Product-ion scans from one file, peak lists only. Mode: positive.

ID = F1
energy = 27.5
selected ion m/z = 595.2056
#MZ,Height
56.9655,847
70.0659,222
72.0761,143
86.0036,174
98.9760,529
116.9862,287
134.9968,287
140.0019,523
200.0223,246
214.0384,276
289.1109,208
312.1267,262
329.1429,788
347.1513,250
352.1591,336
370.1685,999
389.1638,611
427.0244,196
430.1911,228
453.0791,199
504.5878,199
509.2089,434
551.2155,225

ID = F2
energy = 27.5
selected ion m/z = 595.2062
#MZ,Height
50.9868,472
64.9915,390
86.0970,764
104.1072,999
170.8346,569
184.0731,802
194.0612,514
247.7216,539
270.7686,538

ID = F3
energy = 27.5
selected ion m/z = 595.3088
#MZ,Height
64.9381,100
79.0754,110
100.1191,124
158.0634,137
271.2460,118
297.2834,157
360.1087,134
464.1935,150
595.3066,999

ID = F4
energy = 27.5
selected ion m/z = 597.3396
#MZ,Height
51.0488,54
66.0959,41
67.0548,71
74.0508,54
104.1075,95
344.1144,56
348.9525,65
580.9218,60
597.3387,999

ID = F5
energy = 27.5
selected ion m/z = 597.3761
#MZ,Height
126.4797,130
337.7217,152
597.3765,999

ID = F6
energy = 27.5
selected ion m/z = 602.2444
#MZ,Height
57.9034,602
83.0110,678
165.0511,847
200.0556,757
246.0508,943
252.2148,991
281.1895,979
517.2354,999

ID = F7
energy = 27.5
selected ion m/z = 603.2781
#MZ,Height
74.0172,131
148.0758,150
288.0215,176
377.0521,180
559.2905,348
603.2787,999

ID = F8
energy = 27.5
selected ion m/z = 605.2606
#MZ,Height
73.0175,181
78.9981,213
123.9733,272
198.8439,249
202.9710,247
215.1169,231
219.0147,262
315.1336,300
404.1588,312
406.1758,999
421.1248,276
450.1649,560
543.2625,725

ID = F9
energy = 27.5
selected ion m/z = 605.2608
#MZ,Height
54.9330,64
61.0599,63
138.0922,81
168.0012,83
193.0012,85
202.0734,149
217.0982,136
256.0836,109
257.0924,150
261.0866,999
277.0823,115
285.0875,323
287.1030,350
301.1169,632
302.1667,88
310.9166,92
313.0810,242
330.9936,95
331.0921,154
398.1723,239
406.1770,229
424.1912,98
468.1755,101
543.2581,174
550.9753,97
572.8484,118

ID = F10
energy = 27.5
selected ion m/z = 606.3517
#MZ,Height
73.0291,23
73.0474,45
77.0059,126
79.0214,20
89.0602,128
91.0581,73
94.0324,21
95.0163,519
102.0374,65
103.0219,23
114.0735,264
117.0731,21
118.0321,999
119.0160,51
121.0319,100
130.0860,20
133.0861,32
144.0475,55
145.0679,184
147.0471,786
161.0992,31
165.0577,124
188.0731,128
189.0948,87
191.0734,323
233.1196,21
235.0996,62
239.0944,121
409.2259,62

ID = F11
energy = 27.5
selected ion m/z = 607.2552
#MZ,Height
51.0213,116
55.0582,135
81.0706,155
93.0705,179
223.7957,141
286.7040,167
454.3622,202
607.2552,999

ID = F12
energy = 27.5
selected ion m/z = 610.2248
#MZ,Height
70.0658,770
84.0450,999
85.0288,377
102.0552,613
108.0449,496
109.1055,327
201.0287,339
224.8018,408
293.8328,430
296.1947,381
556.1890,595
558.3107,429
592.2133,840

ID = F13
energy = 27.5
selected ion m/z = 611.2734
#MZ,Height
56.9657,540
81.0706,306
98.9760,627
140.0023,487
149.0123,295
154.0185,369
158.0133,329
172.0285,429
200.0238,949
273.1127,362
315.1642,999
316.0661,326
356.1909,658
356.7234,302
529.1213,305
551.2482,598

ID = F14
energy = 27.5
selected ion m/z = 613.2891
#MZ,Height
55.0094,74
56.9656,737
98.9756,713
116.9858,425
121.0140,87
131.0016,259
134.9968,100
140.0016,507
149.0123,377
154.0178,349
158.0128,296
158.9967,307
172.0281,404
177.0071,197
181.0288,293
195.0447,321
200.0226,636
214.0400,105
275.0437,211
293.0540,250
316.0714,565
316.1026,103
317.1776,497
334.0812,155
335.1903,248
358.2056,999
377.1999,312
388.7915,95
553.2698,690

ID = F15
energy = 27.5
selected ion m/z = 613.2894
#MZ,Height
56.9655,813
97.9916,131
98.9756,856
112.9917,263
116.9864,550
128.9855,126
131.0017,482
134.9966,176
140.0014,749
149.0119,316
154.0179,478
158.0129,213
158.9964,219
172.0285,492
177.0074,305
181.0285,207
195.0443,376
200.0226,827
204.0898,144
209.0126,154
214.0397,150
293.0551,404
316.0693,761
317.1782,929
317.8392,163
335.1884,176
358.2046,999
436.7434,169
553.2681,760

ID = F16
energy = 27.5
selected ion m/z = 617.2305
#MZ,Height
56.9656,457
93.0701,317
131.0854,204
272.3294,261
312.3039,257
617.2263,999

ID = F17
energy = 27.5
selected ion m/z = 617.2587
#MZ,Height
108.0817,133
120.0808,248
161.8226,133
261.0877,536
406.1765,770
408.1915,151
480.1771,999
589.2668,248
601.7884,150
617.2614,345

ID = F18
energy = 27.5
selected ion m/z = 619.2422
#MZ,Height
86.0973,999
131.0001,567
261.0915,747
336.0887,734
358.7021,740
374.7383,815
388.4237,701
472.3141,848

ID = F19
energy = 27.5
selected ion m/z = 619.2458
#MZ,Height
55.0554,91
56.9655,609
60.0926,71
67.0549,95
84.9604,303
86.0972,142
93.0708,90
98.9760,98
104.1081,96
125.0003,105
133.1018,104
140.0026,142
184.0744,306
193.0278,111
224.0239,105
282.9334,110
286.2674,103
287.9870,149
305.9973,218
331.8850,114
360.2218,340
619.2461,999

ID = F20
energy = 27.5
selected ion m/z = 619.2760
#MZ,Height
59.0405,173
80.9751,190
81.0703,211
103.8620,222
147.1569,250
156.9489,226
212.9105,218
261.0875,999
313.0824,264
601.2622,378

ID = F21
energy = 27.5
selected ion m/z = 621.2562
#MZ,Height
70.0658,999
86.0969,672
150.0924,422
184.0736,665
194.8412,428
205.9542,363
261.0873,516
274.8002,419
559.2509,724
563.6424,594

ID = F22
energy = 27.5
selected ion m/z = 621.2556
#MZ,Height
107.8667,390
120.9407,403
212.2657,479
355.7856,499
362.3289,450
398.1338,569
466.1550,527
484.1677,999
591.1588,530

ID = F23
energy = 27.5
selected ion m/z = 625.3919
#MZ,Height
77.0888,40
111.0419,75
155.0673,54
273.0056,49
290.3161,47
389.4627,51
398.4205,46
612.4009,49
625.3922,999

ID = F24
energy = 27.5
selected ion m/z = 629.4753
#MZ,Height
63.9205,80
166.8010,118
473.2715,140
513.9080,137
589.4214,139
629.4741,999

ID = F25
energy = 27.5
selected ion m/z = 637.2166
#MZ,Height
56.9656,598
70.0657,207
98.9758,394
140.0024,204
143.0178,183
224.0577,208
329.1410,234
347.1528,327
370.1670,220
388.1790,237
473.1815,248
491.1979,999
532.2298,194
574.5927,224

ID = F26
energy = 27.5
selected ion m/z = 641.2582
#MZ,Height
61.0260,46
158.0581,67
186.0536,119
241.0182,51
245.8335,52
448.1472,789
491.1699,153
641.2590,999

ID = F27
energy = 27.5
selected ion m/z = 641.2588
#MZ,Height
186.0530,218
209.2627,84
285.0845,100
291.7052,73
448.1467,999
491.1667,435
641.2567,942

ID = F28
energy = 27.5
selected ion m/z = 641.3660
#MZ,Height
80.0346,60
86.0969,87
104.1068,100
124.1093,79
184.0730,168
199.1890,77
208.9700,80
517.2479,93
641.3656,999

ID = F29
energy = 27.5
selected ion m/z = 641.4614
#MZ,Height
408.1374,99
455.2117,116
470.3546,111
527.7573,120
641.4609,999

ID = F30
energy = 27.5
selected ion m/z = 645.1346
#MZ,Height
51.9490,120
56.9656,332
69.0542,141
72.0813,216
86.1079,172
86.1136,143
98.9757,495
111.0524,140
115.1252,134
116.9863,208
140.0017,246
200.0231,215
223.2473,186
242.0342,213
260.0461,178
283.0605,194
444.1196,168
470.4669,197
483.7716,183
516.0491,185
527.1105,262
579.4135,193
614.9604,211
643.2339,192
645.1393,999

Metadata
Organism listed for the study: Physcomitrium patens
MS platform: Q Exactive
Study: Reference metabolome of Physcomitrium patens, several tissues, redundant spectra removed
